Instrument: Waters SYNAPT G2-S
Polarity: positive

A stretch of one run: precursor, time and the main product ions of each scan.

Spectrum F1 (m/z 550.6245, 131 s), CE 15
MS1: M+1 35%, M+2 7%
strong (>30%): 550.625
weak (<5%): 119.084 137.062 147.119 209.012 217.119 226.793 229.190 255.228 279.151 298.345 298.355 338.060 339.225 341.317 356.435 383.138 394.318 439.205 494.601 507.742 530.861

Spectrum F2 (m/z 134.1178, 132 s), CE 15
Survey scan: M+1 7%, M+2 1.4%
strong (>30%): 119.541 134.118
medium (5-30%): 129.578

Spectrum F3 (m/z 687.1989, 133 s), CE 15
strong (>30%): 147.066 148.065 207.031 209.030 221.084 222.086 223.079 266.997 283.057 341.011 341.022 342.017 343.007 343.015 356.070 357.069 431.085
medium (5-30%): 267.998 281.046 282.049 403.980 429.087

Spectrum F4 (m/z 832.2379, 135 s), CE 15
strong (>30%): 221.084 281.050 341.018 355.069 356.072
medium (5-30%): 147.065 207.031 208.034 222.083 222.089 266.994 267.002 267.998 282.048 283.048 327.964 357.068 358.064 400.981 415.033 505.108 832.234

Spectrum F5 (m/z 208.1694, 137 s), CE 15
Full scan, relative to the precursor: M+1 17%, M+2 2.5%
strong (>30%): 178.122 192.139 193.142 193.148 208.167 208.172
medium (5-30%): 148.077 151.099 162.092 176.104 176.109 177.115
weak (<5%): 137.083 149.079 152.108 163.099 165.114 176.098 179.124 179.130 194.178 198.946

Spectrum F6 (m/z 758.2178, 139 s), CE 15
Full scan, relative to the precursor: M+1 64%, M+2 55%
strong (>30%): 221.084 281.050 282.051 341.015
medium (5-30%): 147.065 207.032 265.018 267.000 283.048 326.965 342.011 342.022 343.016 355.068 356.071 415.035 429.085 503.099 503.111 504.105 505.107 758.220

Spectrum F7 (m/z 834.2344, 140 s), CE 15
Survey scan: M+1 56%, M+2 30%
strong (>30%): 221.083 222.084 266.997 281.044 281.052 282.052 283.052 341.017 355.069 356.066 834.240
medium (5-30%): 147.067 149.042 207.029 221.090 326.961 342.016 356.076 357.062 357.073 358.064 401.982

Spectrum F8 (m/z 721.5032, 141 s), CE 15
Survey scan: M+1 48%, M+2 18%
strong (>30%): 109.925 112.897 133.051 151.145 184.078 287.775 340.328 369.914 415.023 425.349 445.362 457.916 468.674 476.406 510.900 540.210 573.080 600.844 678.293 703.511 721.513
medium (5-30%): 114.895

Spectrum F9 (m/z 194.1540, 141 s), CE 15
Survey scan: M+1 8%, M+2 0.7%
strong (>30%): 108.081 109.091 110.096 121.053 121.089 122.060 123.091 124.114 127.087 130.063 136.110 137.083 138.091 139.123 140.052 151.063 161.123 165.072 165.141 178.116 182.094 192.141

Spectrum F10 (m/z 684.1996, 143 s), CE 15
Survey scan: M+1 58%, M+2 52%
strong (>30%): 221.085 341.017 429.086
medium (5-30%): 147.066 148.065 207.032 222.086 266.999 281.051 324.985 342.013 342.020 343.017 355.067 356.068 400.979 400.988 430.089 431.087 684.198
weak (<5%): 342.027 401.983

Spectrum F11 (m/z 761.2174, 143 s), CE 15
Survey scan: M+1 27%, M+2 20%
strong (>30%): 147.065 281.050 282.051 283.050 342.016
medium (5-30%): 207.030 207.038 209.029 221.083 222.085 267.010 268.997 283.042 327.967 341.017 343.014 355.068 356.077 357.066 431.083 432.073 506.096

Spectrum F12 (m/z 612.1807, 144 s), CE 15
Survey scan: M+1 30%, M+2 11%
strong (>30%): 147.064 169.860 221.086 222.084 267.000 268.003 281.049 282.053 283.048 355.068 356.068 357.066
medium (5-30%): 112.894 222.094 223.084 268.999 282.046 327.963 356.059 357.077 400.986 402.975

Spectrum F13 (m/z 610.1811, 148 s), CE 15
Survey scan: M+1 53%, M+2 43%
strong (>30%): 221.084 266.995 267.002 281.048 355.069 356.068
medium (5-30%): 147.066 149.045 207.031 222.086 250.971 268.996 281.055 282.049 283.046 326.959 326.967 357.069 400.978 400.985
weak (<5%): 148.064 415.036

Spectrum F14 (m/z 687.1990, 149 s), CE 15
strong (>30%): 207.032 221.080 221.088 222.084 223.081 341.015 342.017 343.012 343.018 344.020 429.091 430.089 431.090
medium (5-30%): 268.997 281.054 282.049 283.041 344.012 345.013 402.983 403.981 431.078

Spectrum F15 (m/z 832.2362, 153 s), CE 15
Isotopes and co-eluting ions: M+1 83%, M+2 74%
strong (>30%): 221.085 266.998 281.050 341.017 355.068
medium (5-30%): 147.066 207.032 222.082 268.996 282.051 283.050 327.967 343.014 356.067 356.076 357.069 400.986 401.981 415.029 429.085 503.110 832.239

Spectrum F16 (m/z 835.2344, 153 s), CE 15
strong (>30%): 147.065 221.080 281.045 281.054 282.050 355.067 356.069 357.065
medium (5-30%): 207.032 221.087 223.080 267.000 268.000 268.997 280.258 283.048 341.011 343.016 358.071 442.110 563.497 808.595

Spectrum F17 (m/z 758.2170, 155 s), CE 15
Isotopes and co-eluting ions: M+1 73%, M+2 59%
strong (>30%): 281.050 341.018
medium (5-30%): 147.065 147.070 149.045 207.032 221.084 222.082 267.000 282.052 283.051 324.988 326.964 341.011 342.015 343.015 355.070 415.037 429.089 430.090 431.086 503.107

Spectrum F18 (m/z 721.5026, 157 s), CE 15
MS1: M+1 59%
strong (>30%): 114.895 116.063 151.057 154.126 155.065 176.876 177.131 218.141 225.044 283.241 316.218 354.346 495.418 499.146 503.810 592.206 616.540 633.182 704.396 704.653 714.837 721.495

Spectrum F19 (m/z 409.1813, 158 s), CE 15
strong (>30%): 409.187
medium (5-30%): 121.103 140.085 152.072 159.171 165.101 178.121 181.028 197.892 230.134 268.256 289.137 298.832 301.140 310.252 327.082 331.091 349.126 351.262 352.072 385.359 394.217

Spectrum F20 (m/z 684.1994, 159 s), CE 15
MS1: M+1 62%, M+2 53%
strong (>30%): 221.084 341.017 342.015 355.070 429.088
medium (5-30%): 147.065 149.047 207.031 208.037 222.085 266.999 268.997 281.052 324.985 342.024 343.014 356.075 400.982 429.076 430.090 431.084 684.198

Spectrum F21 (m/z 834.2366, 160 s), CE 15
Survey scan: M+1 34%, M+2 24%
strong (>30%): 221.084 281.049 355.069 356.065 834.235
medium (5-30%): 147.066 207.032 223.081 267.000 269.000 282.047 282.057 283.047 326.960 328.962 341.015 342.012 342.025 356.075 357.062 357.075 358.068

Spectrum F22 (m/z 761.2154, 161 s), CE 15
strong (>30%): 147.066 207.032 208.030 221.085 223.083 281.048 282.047 282.055 283.047 341.019 343.008
medium (5-30%): 222.089 284.050 328.963 341.010 343.018 344.018 355.067 356.069 429.085 432.082 505.108

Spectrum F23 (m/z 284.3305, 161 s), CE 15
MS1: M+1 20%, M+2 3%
strong (>30%): 284.329
weak (<5%): 127.057 132.082 136.099 155.083 160.112 163.110 164.033 182.999 185.108 188.119 190.144 193.978 194.002 215.133 232.244 240.229 240.236 250.966 251.965 251.988 270.978

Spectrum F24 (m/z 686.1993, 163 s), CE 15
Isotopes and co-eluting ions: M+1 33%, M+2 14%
strong (>30%): 147.065 207.032 221.084 266.996 341.016 342.018 343.016 430.086 431.085
medium (5-30%): 209.029 222.080 223.083 267.004 281.052 283.047 344.015 355.067 356.069 357.067 358.066 503.206 686.191

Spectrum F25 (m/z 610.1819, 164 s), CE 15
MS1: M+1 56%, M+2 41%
strong (>30%): 221.084 266.998 281.051 355.069
medium (5-30%): 147.064 147.068 222.086 265.023 268.001 268.996 282.054 283.045 283.052 326.969 356.065 356.076 357.064 357.075 400.982 402.980 610.191
weak (<5%): 415.033

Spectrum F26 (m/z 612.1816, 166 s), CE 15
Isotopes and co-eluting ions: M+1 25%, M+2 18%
strong (>30%): 147.067 221.084 223.082 266.997 268.995 281.050 282.052 283.048 355.067 356.068 357.061 357.067
medium (5-30%): 149.046 222.082 222.090 268.000 269.005 283.263 357.080 402.975 402.989 612.175

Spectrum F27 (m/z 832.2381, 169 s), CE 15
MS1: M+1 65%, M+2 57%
strong (>30%): 221.085 266.998 281.051 355.068 356.070
medium (5-30%): 147.066 207.032 222.088 267.998 282.047 282.053 283.047 326.965 341.017 342.020 357.064 400.985 415.036 429.083 429.097 832.237
weak (<5%): 415.027

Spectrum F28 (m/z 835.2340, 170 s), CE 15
strong (>30%): 221.084 267.001 267.999 281.047 282.050 283.050 328.961 355.071 357.067
medium (5-30%): 112.896 147.066 207.031 207.039 222.080 222.087 326.964 327.966 341.022 342.016 356.069 563.502 811.592

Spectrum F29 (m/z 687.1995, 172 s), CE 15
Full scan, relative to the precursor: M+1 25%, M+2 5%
strong (>30%): 223.081 267.001 324.986 326.986 341.012 342.016 343.016 356.073 431.086 432.087
medium (5-30%): 147.066 148.066 221.083 269.001 283.046 343.007 345.016 357.063 403.981 429.094 432.094 687.202

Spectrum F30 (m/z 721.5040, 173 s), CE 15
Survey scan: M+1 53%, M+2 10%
strong (>30%): 133.086 144.929 182.153 231.991 266.872 283.259 296.297 305.078 342.691 372.666 404.662 432.122 433.438 495.262 564.692 598.484 606.120 609.783 629.221 642.208 659.466 721.502

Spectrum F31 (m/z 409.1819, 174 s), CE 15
strong (>30%): 409.183
medium (5-30%): 118.063 119.084 142.024 143.085 160.901 186.126 212.215 255.137 257.216 259.097 294.179 327.070 338.150 338.159 350.198 354.251 357.334 357.390 369.187 388.890 391.249

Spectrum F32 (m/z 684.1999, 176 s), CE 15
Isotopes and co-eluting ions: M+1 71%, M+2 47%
strong (>30%): 207.032 221.084 341.017 355.069 429.087
medium (5-30%): 147.065 208.033 266.995 267.001 267.999 281.050 282.053 324.982 342.018 343.014 355.079 356.067 382.388 400.984 430.079 430.088 684.206

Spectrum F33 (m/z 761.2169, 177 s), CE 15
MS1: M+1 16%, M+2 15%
strong (>30%): 147.064 207.032 221.085 223.081 281.050 282.049 283.051 328.967 341.017 343.008 416.034
medium (5-30%): 222.084 283.042 284.050 326.974 342.020 356.068 415.037 417.034 431.087 432.078 761.215

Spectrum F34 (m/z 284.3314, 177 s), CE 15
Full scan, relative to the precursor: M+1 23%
strong (>30%): 284.331
weak (<5%): 112.947 126.971 143.108 152.077 171.105 173.075 173.096 173.107 176.142 198.093 199.076 199.135 204.103 213.079 213.233 224.932 241.175 250.158 267.002 268.300 269.299

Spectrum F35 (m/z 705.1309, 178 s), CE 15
strong (>30%): 705.130
medium (5-30%): 114.893 116.891 137.060 166.158 176.876 313.662 341.390 374.763 411.356 442.653 458.395 458.707 480.228 480.707 547.002 549.484 610.618 647.596 663.462 663.669 672.290

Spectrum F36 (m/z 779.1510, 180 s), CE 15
strong (>30%): 107.115 293.989 352.135 377.413 509.456 612.677 779.154
medium (5-30%): 110.100 112.894 142.125 209.009 260.843 320.398 382.657 416.344 507.442 509.380 523.470 553.556 563.509 719.500 756.949

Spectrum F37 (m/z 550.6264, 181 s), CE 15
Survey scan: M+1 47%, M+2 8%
strong (>30%): 550.627
medium (5-30%): 298.346
weak (<5%): 114.892 135.877 151.116 170.856 177.089 192.177 199.119 232.107 251.166 265.272 298.357 327.077 369.122 381.201 383.146 429.213 429.312 445.455 509.862 546.907

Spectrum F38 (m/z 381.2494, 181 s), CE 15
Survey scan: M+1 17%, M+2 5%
strong (>30%): 111.928
medium (5-30%): 112.896 141.067 157.078 177.056 183.118 194.987 212.101 240.229 251.101 268.173 269.174 274.232 286.208 293.197 294.946 310.310 324.333 324.990 338.298 341.019 359.029

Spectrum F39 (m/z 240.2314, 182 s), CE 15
strong (>30%): 105.070 112.079 115.054 133.824 148.057 159.091 167.075 170.094 183.077 183.113 191.000 208.109 215.148 240.233
medium (5-30%): 122.097 142.157 150.069

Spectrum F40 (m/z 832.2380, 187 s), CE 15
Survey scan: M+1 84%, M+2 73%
strong (>30%): 221.084 281.051 355.069 356.070
medium (5-30%): 147.065 207.031 222.084 266.997 281.046 282.047 282.052 326.965 341.010 341.019 343.018 357.069 400.985 415.038 429.083 832.234
weak (<5%): 223.082 416.029

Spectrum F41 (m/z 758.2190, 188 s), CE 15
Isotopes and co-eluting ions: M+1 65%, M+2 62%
strong (>30%): 281.050 282.052 341.019
medium (5-30%): 147.065 149.045 207.031 221.084 266.996 283.047 326.964 327.968 342.018 343.011 355.067 357.070 415.037 429.087 481.122 503.105 758.218
weak (<5%): 342.010 430.079

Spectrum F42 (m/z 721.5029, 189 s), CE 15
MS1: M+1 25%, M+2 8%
strong (>30%): 112.896 114.895 142.096 193.136 304.926 310.687 385.700 389.011 413.255 466.258 484.394 509.326 594.224 611.007 623.766 649.504 658.562 672.073 685.126 702.629 706.895 721.498

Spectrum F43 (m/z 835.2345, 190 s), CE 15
strong (>30%): 221.085 222.083 266.999 281.050 282.050 283.047 343.019 355.069 356.068 357.064 357.071 835.229
medium (5-30%): 147.063 147.068 207.032 268.998 342.015 356.080 389.094 416.042 504.096 565.514

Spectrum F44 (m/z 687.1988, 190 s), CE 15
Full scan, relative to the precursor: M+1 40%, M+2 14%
strong (>30%): 147.065 221.088 282.056 341.021 343.008 343.018 344.018 355.069 430.087 431.090
medium (5-30%): 147.070 207.030 222.082 223.087 267.001 268.999 283.045 342.015 356.069 357.067 358.066 432.086

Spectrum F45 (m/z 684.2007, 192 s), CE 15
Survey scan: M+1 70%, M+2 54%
strong (>30%): 207.032 221.085 341.016 429.088
medium (5-30%): 147.064 208.033 209.031 266.997 267.005 268.997 281.050 324.982 324.990 326.983 342.012 342.020 343.016 355.069 357.069 400.985 430.089 431.084

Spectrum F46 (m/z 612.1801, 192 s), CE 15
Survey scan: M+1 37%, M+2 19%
strong (>30%): 147.066 221.084 222.087 223.079 267.000 267.998 268.992 268.997 281.052 355.072 356.064 356.073 357.061 357.070 401.984
medium (5-30%): 282.052 283.046 283.052 326.963 327.963 358.084 400.991

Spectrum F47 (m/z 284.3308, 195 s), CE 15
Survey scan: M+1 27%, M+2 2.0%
strong (>30%): 284.331
medium (5-30%): 148.075 250.972
weak (<5%): 112.111 112.892 120.042 134.062 148.995 152.058 158.076 163.865 165.142 170.098 184.173 196.995 200.021 212.152 229.147 240.229 241.093 266.995 274.885

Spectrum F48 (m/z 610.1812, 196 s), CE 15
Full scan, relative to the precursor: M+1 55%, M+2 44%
strong (>30%): 221.085 267.000 281.049 355.069
medium (5-30%): 147.063 147.068 207.033 221.078 222.086 223.081 250.964 267.998 268.998 282.052 283.046 326.966 356.066 356.077 357.060 357.067 400.983 575.793

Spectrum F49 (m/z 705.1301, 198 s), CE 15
strong (>30%): 705.132
medium (5-30%): 100.049 131.142 157.104 177.849 266.885 269.245 345.267 386.247 439.721 512.435 532.951 580.354 586.647 592.490 598.035 605.450 605.902 641.317 666.401 686.643 691.335

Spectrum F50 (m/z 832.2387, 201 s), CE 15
strong (>30%): 221.084 281.051 355.069
medium (5-30%): 147.063 149.045 207.033 222.085 266.998 268.000 268.992 282.051 283.051 326.962 341.017 342.021 343.012 356.070 357.065 357.073 400.984 415.038 832.237

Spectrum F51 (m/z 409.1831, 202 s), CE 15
strong (>30%): 109.100 316.299 409.182
medium (5-30%): 100.046 104.051 112.894 120.078 125.085 138.983 176.118 182.192 211.147 212.139 260.134 268.260 296.300 311.294 326.217 349.212 351.277 383.337 397.210

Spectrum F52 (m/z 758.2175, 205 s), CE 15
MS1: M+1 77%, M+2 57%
strong (>30%): 221.084 281.050 282.053 341.017
medium (5-30%): 147.065 149.045 207.033 222.083 266.997 283.050 326.967 342.018 355.069 356.073 415.038 429.088 430.089 503.103 504.101 505.101 758.216
weak (<5%): 417.036

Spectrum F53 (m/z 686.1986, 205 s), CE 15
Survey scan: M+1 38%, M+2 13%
strong (>30%): 147.066 207.030 207.036 221.084 281.053 341.018 342.018 343.016 344.016 355.072 356.072 430.085 431.090 686.201
medium (5-30%): 148.065 221.090 283.053 325.990 355.064 357.070 401.982 429.089

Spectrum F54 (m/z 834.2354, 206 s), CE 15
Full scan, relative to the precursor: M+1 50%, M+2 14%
strong (>30%): 207.031 221.085 266.999 281.052 282.052 355.071 356.069
medium (5-30%): 222.083 267.998 268.997 281.045 283.046 326.965 341.016 342.014 343.015 357.067 400.980 415.040 416.034 417.038 834.239

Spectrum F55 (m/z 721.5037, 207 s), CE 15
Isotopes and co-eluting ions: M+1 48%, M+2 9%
strong (>30%): 104.866 104.878 112.894 139.847 140.139 176.879 227.200 253.210 328.303 350.761 394.968 535.398 557.849 576.235 606.095 607.547 641.406 655.897 663.470 677.547 678.435 721.514

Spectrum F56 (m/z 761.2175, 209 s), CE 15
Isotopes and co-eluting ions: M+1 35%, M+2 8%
strong (>30%): 147.066 281.049 282.052 283.047 341.015 343.014
medium (5-30%): 112.897 207.031 209.029 221.084 268.997 281.055 284.046 327.961 328.962 341.021 342.017 355.071 357.066 416.035 418.038 761.216

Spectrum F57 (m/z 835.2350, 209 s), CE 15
strong (>30%): 147.067 221.084 223.078 267.001 281.046 281.055 283.050 355.069 356.068 357.066 835.241
medium (5-30%): 207.031 209.026 222.088 266.993 267.997 282.051 326.968 341.022 342.011 358.057 810.594

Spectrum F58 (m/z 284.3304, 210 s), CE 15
strong (>30%): 284.329
medium (5-30%): 198.081 232.093 268.298
weak (<5%): 103.052 106.074 114.893 145.079 168.079 174.103 224.913 227.011 229.173 239.183 240.159 241.236 252.120 258.204 259.139 266.999 267.184 268.767

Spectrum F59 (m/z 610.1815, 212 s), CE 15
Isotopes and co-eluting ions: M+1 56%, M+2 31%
strong (>30%): 221.083 266.999 355.068 356.069
medium (5-30%): 147.067 207.033 222.083 223.082 250.966 268.002 281.047 281.056 282.050 283.049 283.266 326.959 339.041 357.067 400.982 402.984 610.178
weak (<5%): 222.091

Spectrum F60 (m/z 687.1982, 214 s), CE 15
strong (>30%): 147.064 207.032 221.086 341.016 342.021 343.012 344.016 430.081 431.089 432.083 687.194
medium (5-30%): 112.895 208.030 209.027 281.048 342.010 345.015 355.069 356.066 357.062 358.074 431.077

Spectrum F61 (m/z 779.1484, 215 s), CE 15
strong (>30%): 779.155
medium (5-30%): 112.895 180.875 262.752 266.868 292.074 300.261 321.258 352.753 499.151 523.462 524.449 536.507 547.363 694.533 703.361 713.906 725.623 734.982 754.367 763.774 764.427

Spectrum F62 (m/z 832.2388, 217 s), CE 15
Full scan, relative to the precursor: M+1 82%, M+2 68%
strong (>30%): 221.084 266.998 281.051 355.069 356.067
medium (5-30%): 147.066 207.033 222.083 222.089 223.080 267.999 282.050 283.048 341.016 356.077 357.068 400.986 415.041 416.030 429.088 503.104 832.238

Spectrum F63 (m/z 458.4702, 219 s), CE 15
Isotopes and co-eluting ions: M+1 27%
strong (>30%): 366.405 458.469
medium (5-30%): 112.897 144.934 149.031 185.132 197.795 207.074 209.009 212.232 212.238 213.162 223.175 230.251 259.122 361.659 367.412 368.411 391.658 412.196 414.234 454.424
